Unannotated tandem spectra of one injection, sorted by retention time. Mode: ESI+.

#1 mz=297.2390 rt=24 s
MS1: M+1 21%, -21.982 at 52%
57.0663 333
59.9881 333
72.0795 333
88.0246 999
116.0521 666
139.0900 333
148.0242 333
265.0234 666
281.0573 666

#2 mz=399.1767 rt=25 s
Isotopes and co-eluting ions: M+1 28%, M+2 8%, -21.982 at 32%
71.0844 116
101.0570 116
129.0494 116
142.9346 231
213.0620 231
319.2379 116
399.1716 999

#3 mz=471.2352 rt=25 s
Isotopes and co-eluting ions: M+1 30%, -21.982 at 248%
471.2000 250
471.2305 999
471.2580 749
471.2763 500

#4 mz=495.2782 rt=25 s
351.1460 999

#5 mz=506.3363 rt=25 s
363.1490 500
376.1628 500
377.1637 500
377.1801 999
419.2101 500
433.2131 500
489.2694 500
489.3098 500

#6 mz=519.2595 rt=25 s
281.0407 200
519.2628 999

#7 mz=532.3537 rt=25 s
46.0659 999
375.1687 500
431.2032 250
431.2178 500
431.2440 500
487.2666 250
487.2852 749

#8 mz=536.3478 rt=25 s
46.0678 221
73.0443 110
147.0598 110
281.0525 999
326.1087 110
326.9568 110
326.9772 221
340.9956 110
341.0319 110
415.0257 552
415.0544 221
435.2218 110
491.2856 110
503.0918 110
503.1139 221

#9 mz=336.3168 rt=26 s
45.0312 333
57.0716 333
69.0659 333
71.0832 666
81.0694 999
89.0599 666
93.0692 333
95.0836 333
97.0919 333
97.1002 333
121.0968 333
133.0808 333
135.1149 333
151.0952 666
319.2856 333

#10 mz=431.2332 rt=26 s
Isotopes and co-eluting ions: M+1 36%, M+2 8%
57.0674 125
73.0491 125
98.9772 125
261.0215 999
263.0482 373
263.0596 125
319.1023 839
326.9518 125
337.0447 249
341.2629 125
375.1769 904

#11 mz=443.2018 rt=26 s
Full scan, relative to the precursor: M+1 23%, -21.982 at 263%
85.0974 101
142.9329 101
385.1664 101
443.1967 999

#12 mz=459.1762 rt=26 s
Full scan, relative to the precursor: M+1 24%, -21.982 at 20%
403.1909 999
403.2078 999
403.2360 999

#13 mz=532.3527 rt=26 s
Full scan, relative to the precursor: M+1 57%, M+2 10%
46.0649 250
89.0573 250
133.0825 250
177.0949 250
239.1402 250
239.1641 250
375.1660 250
431.2178 250
431.2382 749
431.2528 250
435.3625 999
435.3743 250
487.2635 250
487.2914 250

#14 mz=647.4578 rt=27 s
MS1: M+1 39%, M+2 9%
441.3054 10
495.2743 8
551.3354 18
645.4669 6
647.4606 999

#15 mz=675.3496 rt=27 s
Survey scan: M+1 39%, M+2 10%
495.2649 198
551.3256 672
607.3920 999
663.4590 706
675.3586 527

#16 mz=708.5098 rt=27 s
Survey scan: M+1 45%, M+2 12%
46.0649 57
551.3091 77
607.3954 327
663.4590 999
685.4532 57
708.5092 160

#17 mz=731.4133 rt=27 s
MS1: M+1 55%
83.0475 12
163.1122 12
205.1154 12
453.2283 25
495.2680 25
564.2253 12
565.2405 12
569.2936 12
569.3238 25
607.3885 37
607.4058 12
663.3866 12
663.4698 66
708.4605 12
708.5167 25
713.2974 12
729.1358 12
729.1662 12
731.4142 999

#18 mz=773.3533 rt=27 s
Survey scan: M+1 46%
111.0555 75
147.1093 25
219.1683 50
370.1232 25
417.0034 25
549.0776 25
731.3763 25
731.4333 75
731.4751 25
770.9258 25
773.3507 999

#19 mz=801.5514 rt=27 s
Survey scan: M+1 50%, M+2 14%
219.1746 999

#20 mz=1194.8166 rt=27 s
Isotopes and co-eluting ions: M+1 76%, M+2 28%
219.1746 52
675.3404 5
675.3769 5
729.2762 8
729.3141 5
731.3877 8
731.4181 8
785.3233 5
841.4180 13
841.4384 8
897.4553 10
953.4800 5
953.5451 16
953.5668 15
1009.5928 8
1191.0413 5
1191.0752 8
1191.1237 5
1192.8896 5
1194.8221 999

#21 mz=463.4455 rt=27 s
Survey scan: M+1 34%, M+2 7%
121.0984 7
203.1399 8
219.1621 7
340.9852 5
341.0241 10
342.0161 13
407.3748 14
463.4447 999

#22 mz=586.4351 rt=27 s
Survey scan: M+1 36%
418.2612 42
474.3104 815
495.2649 48
530.3785 999
586.4364 596

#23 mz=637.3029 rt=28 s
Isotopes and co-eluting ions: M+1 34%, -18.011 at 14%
495.2680 76
525.1778 107
551.3289 117
581.2516 999
607.3885 34
637.3066 743

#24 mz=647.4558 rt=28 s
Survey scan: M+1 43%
441.2818 15
581.2313 6
637.3030 9
647.4606 999

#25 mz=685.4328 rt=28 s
73.0443 11
147.0701 18
207.0278 23
221.0802 66
222.0821 39
267.0081 14
281.0360 11
281.0502 41
282.0546 11
295.0995 16
296.0924 18
296.1142 14
341.0189 92
342.0135 104
355.0699 96
356.0688 108
429.0960 167
430.0863 354
490.0312 11
490.0437 19
607.3851 14
663.4337 14
685.4385 999

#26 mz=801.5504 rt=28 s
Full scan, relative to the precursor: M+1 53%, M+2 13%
219.1746 999

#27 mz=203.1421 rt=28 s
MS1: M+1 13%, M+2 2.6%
67.0523 500
91.0508 500
93.0665 500
95.0850 500
105.0684 999
117.0671 500
119.0842 500
121.1077 999
131.0815 500
133.1003 999
145.1084 500
155.0818 500
161.1012 500
161.1351 500
170.1133 500
203.1459 999

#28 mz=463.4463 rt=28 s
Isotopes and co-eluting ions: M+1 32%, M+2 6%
341.0163 7
342.0187 23
351.3277 6
407.3862 10
407.4004 6
430.0892 6
463.4447 999

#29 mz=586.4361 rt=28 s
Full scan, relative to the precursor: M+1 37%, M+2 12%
418.2411 75
474.3196 530
530.3785 999
586.4364 554

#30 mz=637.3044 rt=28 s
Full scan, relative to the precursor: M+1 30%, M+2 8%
525.1907 72
581.2415 999
637.3030 777

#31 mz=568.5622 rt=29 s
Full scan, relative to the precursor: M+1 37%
283.2643 38
284.2987 56
311.2987 52
312.3260 43
495.2586 17
540.5465 63
551.3157 12
566.7917 12
566.8185 12
568.5662 999

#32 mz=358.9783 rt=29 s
59.9870 80
72.0819 33
88.0219 275
116.0536 999
211.9619 97
239.9666 68

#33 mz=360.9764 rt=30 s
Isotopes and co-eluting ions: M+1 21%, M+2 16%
59.9913 76
72.0783 66
88.0219 344
116.0506 999
118.0452 62
129.0127 37
213.9634 111
241.9647 88

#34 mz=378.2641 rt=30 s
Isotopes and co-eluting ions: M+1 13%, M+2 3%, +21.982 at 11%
57.0674 57
116.0582 33
209.1298 75
210.1247 54
211.1362 54
218.1294 43
275.1752 33
276.1785 43
276.1948 33
277.1742 43
277.1929 33
292.2098 104
293.1931 91
294.1853 107
294.2166 139
295.1912 156
302.1830 207
303.1927 106
303.2172 32
304.1869 273
345.2332 33
358.2438 43
360.2414 54
376.2582 999

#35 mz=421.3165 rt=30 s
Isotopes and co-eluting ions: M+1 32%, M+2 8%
376.2610 999

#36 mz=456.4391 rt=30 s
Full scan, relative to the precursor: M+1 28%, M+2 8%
88.0694 51
88.0773 102
97.0961 51
102.0852 51
135.1084 51
143.0976 102
153.0881 51
200.1964 999
218.2186 51
227.1979 102
228.2327 102
256.2419 51
256.2666 153
283.2619 842
284.2964 102
302.1805 51
376.2637 676
439.2385 51

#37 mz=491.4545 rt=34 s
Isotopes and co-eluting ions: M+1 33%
154.1245 654
171.1450 658
210.1819 999
227.2108 272
474.4057 76
474.4393 188

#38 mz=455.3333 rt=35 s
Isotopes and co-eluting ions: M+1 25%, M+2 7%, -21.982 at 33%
45.0313 6
89.0560 10
89.0666 6
111.1149 6
133.0875 13
137.0954 6
154.1228 13
171.1579 6
437.4326 6
455.3373 999

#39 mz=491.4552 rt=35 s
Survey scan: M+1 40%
69.0683 40
109.1022 40
154.1193 924
171.1487 999
210.1880 327
227.2150 72
455.3343 66
474.4333 53

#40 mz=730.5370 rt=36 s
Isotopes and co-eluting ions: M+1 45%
184.0741 999
730.5447 813

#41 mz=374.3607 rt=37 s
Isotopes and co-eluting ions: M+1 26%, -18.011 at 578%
58.0633 44
70.0645 44
74.0615 44
88.0761 146
118.0851 44
122.0747 44
286.3118 44
312.3288 893
314.3486 44
326.3375 227
330.3505 44
338.3181 44
338.3362 44
340.3605 66
356.3451 165
358.3746 999

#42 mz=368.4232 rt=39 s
70.0681 202
71.0620 152
71.0691 101
87.0282 101
90.0507 266
91.0536 253
92.0594 202
98.0554 202
114.0357 762
115.0418 202
116.0644 101
154.0304 101
160.0473 999
161.0408 284
172.0360 283
172.0489 101
172.0526 101
176.0737 101
200.0397 101
202.0281 202
203.0280 253
203.0440 253
217.0622 453
218.0654 510
220.0307 152
221.0408 413
235.0726 152
272.0933 152

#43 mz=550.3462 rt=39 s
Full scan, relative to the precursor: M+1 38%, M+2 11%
86.0960 47
184.0685 999
550.3502 62

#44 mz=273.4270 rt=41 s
55.0527 333
71.0832 333
83.0847 333
86.0503 333
95.0768 333
100.0763 666
231.0821 333
231.1291 333
255.2397 666
255.2599 999
256.2465 333
258.0605 333

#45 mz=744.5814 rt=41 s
184.0722 973
442.3335 69
601.6258 69
603.5196 646
603.5886 69
744.5769 999

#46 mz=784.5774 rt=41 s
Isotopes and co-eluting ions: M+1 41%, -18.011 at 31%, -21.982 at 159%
133.0825 128
184.0683 999
219.1642 255
261.1601 128
274.2623 128
725.4298 128
725.4601 128
725.5093 255
726.5468 128
754.5374 128
767.4653 128
767.5042 128

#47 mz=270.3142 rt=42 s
41.0362 333
43.0553 666
45.0304 333
57.0664 666
59.0439 333
59.0493 333
70.0657 333
71.0857 666
81.0670 333
88.0656 333
89.0640 666
91.0470 333
95.0879 333
136.0691 333
158.1543 333
210.1922 333
236.0907 333
246.2353 666
246.2441 999
270.3161 333

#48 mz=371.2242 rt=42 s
45.0313 288
59.0472 144
73.0456 144
83.0438 144
89.0601 999
95.0824 144
111.0409 288
111.1149 288
129.0497 144
129.0592 144
133.0746 144
133.0908 144
175.1502 144
261.0174 288
266.9788 144
268.2638 288
290.0955 288
310.3132 144
326.3377 144
355.0705 144

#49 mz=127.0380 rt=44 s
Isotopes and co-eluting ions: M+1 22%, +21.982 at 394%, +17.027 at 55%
41.0389 333
43.0221 999
55.0600 333
67.0570 333
68.0178 333
79.0540 333

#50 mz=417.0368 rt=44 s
45.0313 250
57.0325 250
75.0370 250
81.0682 250
89.0574 250
96.0825 250
119.0782 250
229.1489 250
249.0636 250
305.1292 500
305.1439 500
312.3140 250
335.1902 250
361.1813 250
361.2027 749
399.0178 999
399.0346 500
399.3238 250
400.9767 250
417.0413 749

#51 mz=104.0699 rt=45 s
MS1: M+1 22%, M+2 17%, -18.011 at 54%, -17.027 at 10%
44.0494 999

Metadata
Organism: Homo sapiens
Acquired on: ABI Sciex 6600 TripleTOF
Material: Cultured cells
Strain: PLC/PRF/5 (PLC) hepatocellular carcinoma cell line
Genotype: circLARP2 knockout
Run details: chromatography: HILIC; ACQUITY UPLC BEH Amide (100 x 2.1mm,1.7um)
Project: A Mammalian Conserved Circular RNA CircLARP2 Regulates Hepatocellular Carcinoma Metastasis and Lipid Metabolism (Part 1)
